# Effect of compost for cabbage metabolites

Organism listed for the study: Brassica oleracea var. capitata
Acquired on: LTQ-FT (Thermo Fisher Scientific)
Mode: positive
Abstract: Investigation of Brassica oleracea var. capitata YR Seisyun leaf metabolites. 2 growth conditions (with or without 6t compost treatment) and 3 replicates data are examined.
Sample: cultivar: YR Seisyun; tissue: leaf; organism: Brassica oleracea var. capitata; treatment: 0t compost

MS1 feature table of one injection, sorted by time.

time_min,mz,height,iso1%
0.60,235.180,1.5e5,-
0.60,311.995,7.8e4,-
0.73,308.001,2.0e5,19
0.79,235.180,1.6e5,-
0.79,376.038,5.7e4,-
0.92,311.995,7.0e4,-
1.01,376.038,5.0e4,-
1.14,235.180,2.3e5,-
1.14,311.995,1.3e5,-
1.14,376.038,9.9e4,13
1.14,810.373,9.6e4,-
1.14,810.900,8.7e4,12
1.14,307.998,7.3e4,-
1.14,311.001,7.1e4,-
1.19,308.002,2.1e5,34
1.33,235.180,2.6e5,13
1.38,810.417,7.0e5,86
1.38,309.998,4.8e5,12
1.38,810.400,9.0e4,-
1.38,309.004,8.7e4,7
1.38,378.035,8.6e4,13
1.38,611.288,8.1e4,17
1.38,810.876,7.7e4,14
1.38,818.415,5.8e4,75
1.38,540.613,5.8e4,79
1.38,265.954,5.4e4,-
1.38,267.951,5.2e4,-
1.38,304.641,5.0e4,-
1.40,308.002,4.2e5,13
1.40,236.184,5.0e4,-
1.52,376.038,6.3e4,-
1.76,311.995,9.4e4,-
1.76,376.038,7.7e4,-
1.83,235.181,1.6e5,20
1.83,378.036,5.2e4,-
1.86,376.038,6.7e4,-
2.22,311.995,1.3e5,-
2.22,810.900,9.9e4,-
2.22,810.875,9.9e4,-
2.22,309.991,5.7e4,17
2.22,311.001,5.5e4,-
2.27,308.002,3.0e5,21
2.27,376.038,7.3e4,-
2.27,378.035,6.3e4,-
2.46,378.035,6.2e4,-
2.46,311.001,5.1e4,-
2.56,376.038,6.9e4,-
3.01,810.417,7.9e5,85
3.01,308.001,6.2e5,14
3.01,235.180,2.8e5,19
3.01,376.038,1.0e5,16
3.01,311.001,8.2e4,-
3.01,540.613,7.2e4,60
3.01,304.642,5.5e4,-
3.01,267.951,5.5e4,-
3.01,265.954,5.5e4,-
3.01,818.916,5.3e4,-
3.01,1361.266,5.2e4,-
3.19,308.001,4.2e5,-
3.19,378.035,7.4e4,-
3.41,311.995,1.3e5,14
3.41,309.004,6.9e4,5
3.41,818.414,5.5e4,38
3.41,267.951,4.9e4,-
3.46,378.035,6.2e4,-
3.59,376.038,8.9e4,13
3.59,810.399,8.2e4,97
3.59,810.373,7.8e4,92
3.59,309.004,6.8e4,20
3.59,307.998,5.9e4,-
3.59,265.954,5.4e4,-
3.70,311.995,8.4e4,-
3.73,378.035,6.0e4,-
3.86,235.180,1.3e5,-
3.92,308.001,3.0e5,14
4.09,235.180,1.9e5,21
4.09,376.038,7.3e4,-
4.09,309.004,5.2e4,-
4.28,376.038,6.3e4,-
4.31,235.180,1.5e5,5
4.56,235.180,1.6e5,-
4.56,376.038,5.7e4,-
4.79,810.417,5.5e5,85
4.79,311.001,6.7e4,-
4.81,308.001,5.4e5,13
4.81,235.180,2.6e5,18
4.81,311.995,1.4e5,-
4.81,609.270,1.1e5,-
4.81,376.038,9.2e4,16
4.81,304.642,5.4e4,-
4.81,267.951,4.9e4,-
4.90,307.998,5.3e4,15
4.94,810.400,9.2e4,92
4.94,810.374,8.3e4,84
4.94,309.004,7.6e4,-
4.94,811.921,7.1e4,6
5.08,378.035,5.2e4,-
5.16,235.180,1.6e5,-
5.30,810.416,6.8e5,84
5.30,308.001,5.6e5,14
5.30,235.180,2.5e5,19
5.30,311.995,1.3e5,21
5.30,378.035,9.0e4,13
5.30,810.374,9.0e4,79
5.30,311.001,7.0e4,-
5.30,818.414,6.2e4,-
5.30,265.954,5.0e4,-
5.44,308.002,1.5e5,-
5.50,235.180,1.3e5,-
5.66,308.001,3.7e5,14
5.66,235.180,1.9e5,19
5.66,378.035,6.9e4,9
5.69,810.417,4.0e5,85
5.69,810.400,7.3e4,28
5.69,311.001,4.9e4,-
5.72,308.001,3.6e5,15
5.72,378.037,5.9e4,-
5.97,235.180,1.7e5,2
6.14,376.046,6.8e5,-
6.14,609.306,1.2e5,-
6.14,376.041,8.9e4,-
6.14,378.031,7.0e4,35
6.14,378.046,5.7e4,-
6.19,162.557,1.4e5,-
6.19,162.555,8.8e4,-
6.19,543.132,6.1e4,-
6.26,427.094,9.8e4,-
6.26,556.167,4.8e4,-
6.26,203.150,4.8e4,-
6.26,380.031,4.8e4,-
6.29,325.120,6.3e4,-
6.37,381.078,4.5e5,14
6.37,494.153,2.2e5,23
6.37,381.070,6.3e4,-
6.37,836.270,5.0e4,-
6.41,276.119,3.5e5,13
6.41,618.235,2.2e5,-
6.41,276.117,9.3e4,-
6.41,1065.311,7.5e4,-
6.41,724.199,6.3e4,-
6.41,276.114,5.5e4,-
6.43,458.186,3.6e5,27
6.43,685.239,1.1e5,-
6.43,458.181,6.0e4,-
6.43,343.123,6.0e4,-
6.43,1386.496,5.6e4,53
6.46,490.176,5.1e5,14
6.46,522.202,1.2e5,-
6.46,360.146,8.9e4,-
6.46,360.141,8.2e4,19
6.46,543.132,7.3e4,-
6.46,490.161,7.1e4,-
6.46,487.165,6.7e4,-
6.46,684.255,6.2e4,-
6.46,652.229,5.4e4,-
6.48,360.150,5.9e5,14
6.48,702.266,3.2e5,22
6.48,1044.382,1.3e5,44
6.48,503.208,1.0e5,-
6.48,432.171,5.6e4,-
6.51,381.079,3.8e5,19
6.51,723.195,2.4e5,-
6.53,504.192,4.2e5,20
6.53,264.071,3.2e5,15
6.53,489.192,8.9e4,-
6.53,846.308,6.4e4,-
6.53,264.069,6.0e4,-
6.53,264.066,5.5e4,-
6.53,606.187,5.2e4,-
6.56,677.180,1.4e5,-
6.56,335.064,1.4e5,-
6.56,623.214,5.7e4,-
6.56,475.176,4.8e4,-
6.59,644.143,6.0e4,-
6.63,378.035,2.6e5,15
6.66,522.202,1.7e5,19
6.66,543.132,8.9e4,27
6.71,377.041,5.4e4,-
6.74,609.280,3.8e5,-
6.74,263.016,1.8e5,8
6.74,1139.651,5.2e4,63
6.74,1118.721,4.9e4,75
6.76,242.087,1.6e5,-
6.76,235.180,1.5e5,-
6.76,381.079,1.2e5,-
6.79,380.032,7.7e4,-
6.81,255.097,1.0e5,-
6.86,424.040,5.1e5,-
6.86,441.066,4.0e5,-
6.86,344.083,3.1e5,-
6.86,424.035,8.4e4,-
6.89,541.118,8.2e5,-
6.89,342.139,1.9e5,-
6.89,171.113,1.1e5,-
6.89,159.112,8.1e4,-
6.89,263.087,6.9e4,-
6.89,223.536,5.8e4,-
6.92,613.159,1.7e5,-
6.98,308.091,8.5e4,-
7.08,235.180,1.7e5,-
7.17,377.041,6.0e4,-
7.17,376.029,5.5e4,-
7.53,360.150,6.3e4,20
7.53,376.029,5.2e4,16
7.56,378.035,2.8e5,-
8.06,210.061,1.1e5,-
8.12,235.181,1.4e5,-
8.12,437.972,5.2e4,-
8.34,235.180,1.5e5,-
9.58,235.180,1.4e5,-
10.01,308.091,4.2e5,-
10.01,308.085,8.1e4,-
10.08,235.180,1.3e5,-
10.11,210.060,6.9e4,-
10.22,210.061,2.4e5,5
10.22,402.087,1.3e5,12
10.22,437.972,9.1e4,-
10.22,409.019,6.0e4,-
10.25,438.980,5.9e4,-
10.35,210.061,1.0e5,-
10.53,235.180,1.4e5,-
10.53,1119.724,5.7e4,-
10.72,332.134,5.5e4,-
10.79,259.092,5.4e4,-
10.82,171.076,5.4e4,-
11.22,307.083,2.1e5,21
11.22,613.159,1.3e5,14
11.22,307.081,4.9e4,24
11.72,173.128,9.9e4,-
12.04,132.102,6.6e4,-
12.04,609.269,6.1e4,-
12.07,173.128,4.7e5,-
12.07,173.126,1.0e5,-
12.10,173.127,8.1e4,-
12.15,263.142,8.2e5,12
12.15,263.140,1.9e5,-
12.15,263.138,1.4e5,13
12.20,313.121,1.9e5,20
12.20,235.180,1.6e5,-
12.20,263.088,8.4e4,-
12.24,149.074,5.5e4,-
12.30,268.104,1.0e5,-
12.41,666.244,6.0e4,-
12.51,173.128,2.4e5,11
12.51,173.126,5.3e4,-
12.51,164.074,5.2e4,-
12.60,284.099,1.5e5,-
12.82,323.069,3.4e5,27
12.82,645.130,2.5e5,18
12.82,323.066,9.7e4,-
12.82,324.067,6.3e4,-
12.82,323.062,6.2e4,23
12.94,342.140,6.6e4,-
13.00,798.287,5.3e4,-
13.24,469.353,5.3e4,-
13.38,235.180,1.7e5,-
13.72,325.139,2.0e5,13
13.72,325.136,4.8e4,-
14.49,506.186,1.3e5,19
14.62,166.086,1.8e5,-
14.64,311.142,2.5e5,17
14.64,311.140,6.3e4,11
14.64,630.141,6.1e4,-
14.64,166.084,5.8e4,-
14.67,207.113,4.2e5,16
14.67,166.086,3.3e5,-
14.67,207.110,7.9e4,17
14.70,207.112,8.2e4,17
14.72,677.102,9.2e4,-
14.76,339.055,2.2e5,-
14.76,659.913,1.0e5,-
14.76,660.113,7.1e4,-
14.76,660.314,6.0e4,-
14.76,340.053,5.3e4,-
14.82,471.103,3.1e5,18
14.85,235.180,1.9e5,-
14.85,482.089,1.6e5,13
14.85,385.106,1.1e5,24
15.11,220.118,6.2e4,-
15.23,354.078,2.0e5,13
15.48,302.196,5.8e4,-
15.81,235.180,2.2e5,21
15.96,256.175,6.6e4,-
16.39,796.888,5.5e4,-
16.49,448.193,1.3e5,28
16.59,963.375,5.4e4,55
16.62,355.102,1.1e6,20
16.62,355.099,1.9e5,18
16.62,726.223,1.8e5,29
16.62,355.094,1.5e5,18
16.62,372.128,7.7e4,18
16.64,236.184,5.6e4,-
16.80,380.032,1.1e5,-
16.94,1123.676,5.2e4,76
17.08,205.097,3.1e5,-
17.08,246.123,1.4e5,-
17.08,857.248,8.3e4,-
17.08,205.096,6.3e4,-
17.08,205.094,5.4e4,-
17.11,653.158,3.7e5,25
17.11,670.184,1.7e5,-
17.11,467.097,7.1e4,-
17.22,817.172,3.4e5,33
17.22,449.068,1.4e5,12
17.22,897.129,6.1e4,-
17.25,466.094,9.8e5,15
17.25,369.111,7.3e5,18
17.25,1101.695,2.1e5,63
17.25,914.155,1.6e5,33
17.25,369.108,1.5e5,17
17.25,931.182,1.3e5,37
17.25,369.102,1.3e5,20
17.25,834.199,1.1e5,38
17.25,817.156,8.2e4,31
17.25,817.130,5.8e4,41
17.25,1057.341,5.3e4,50
17.28,483.121,2.5e5,20
17.39,503.075,5.1e4,-
17.54,236.184,5.7e4,-
17.57,566.207,2.9e5,28
17.57,351.166,4.9e4,-
17.65,702.296,4.9e4,-
17.67,319.151,7.1e4,-
17.73,434.202,7.9e4,-
17.73,399.164,6.7e4,-
17.87,235.180,2.7e5,-
18.13,236.184,6.6e4,-
18.21,386.050,3.6e5,15
18.21,386.047,7.3e4,-
18.21,386.041,4.9e4,-
18.33,339.100,8.9e4,18
18.33,379.038,6.2e4,-
18.33,356.134,5.7e4,-
18.35,339.107,5.9e5,23
18.35,235.180,2.8e5,-
18.35,355.102,1.5e5,18
18.35,339.104,1.3e5,18
18.45,318.156,8.6e5,2
18.45,319.159,2.1e5,-
18.45,318.153,1.9e5,21
18.45,318.149,1.6e5,27
18.52,406.164,1.2e5,10
18.59,700.280,3.0e5,35
18.68,513.131,1.1e5,15
18.68,236.184,5.7e4,-
18.73,496.105,5.3e5,19
18.73,399.122,5.2e5,19
18.73,479.078,9.3e4,-
18.73,877.193,8.5e4,38
18.73,399.118,8.5e4,17
18.73,399.111,7.3e4,16
18.73,974.176,5.2e4,43
18.79,377.041,8.4e4,-
18.88,470.104,1.0e5,-
18.92,457.127,9.0e4,-
18.92,236.184,6.3e4,-
18.95,613.126,1.5e5,21
18.95,369.118,9.1e4,22
18.95,387.128,7.9e4,-
19.01,470.165,6.5e4,-
19.01,487.192,5.3e4,-
19.07,332.171,8.4e4,-
19.10,633.202,2.7e5,26
19.10,874.297,1.4e5,-
19.17,663.212,1.5e5,37
19.17,904.307,8.4e4,-
19.32,538.191,5.4e4,-
19.37,556.105,6.1e5,20
19.37,404.155,3.7e5,8
19.37,790.276,1.3e5,35
19.37,225.076,8.2e4,-
19.37,404.150,5.9e4,-
19.49,387.201,2.4e5,24
19.52,1120.727,5.0e4,-
19.54,469.353,4.9e4,-
19.62,531.170,4.9e4,-
19.65,540.611,5.2e4,-
19.81,322.092,7.0e4,-
19.90,235.181,2.8e5,25
19.90,556.104,4.8e4,-
20.19,339.107,5.7e4,-
20.22,235.180,3.0e5,-
20.42,772.265,9.2e4,35
20.45,341.134,7.3e4,-
20.49,251.085,1.7e5,-
20.52,455.108,1.6e5,-
20.57,235.180,3.1e5,23
20.60,438.136,5.1e4,31
20.71,469.353,5.2e4,-
20.71,266.232,5.0e4,-
20.76,418.022,2.6e5,11
20.82,236.184,6.3e4,-
20.92,235.180,3.2e5,22
20.97,437.155,4.9e4,-
21.00,437.148,8.1e5,17
21.00,437.143,1.2e5,-
21.00,437.136,1.0e5,15
21.05,839.260,1.9e5,38
21.05,1080.354,9.6e4,59
21.11,869.271,1.4e5,37
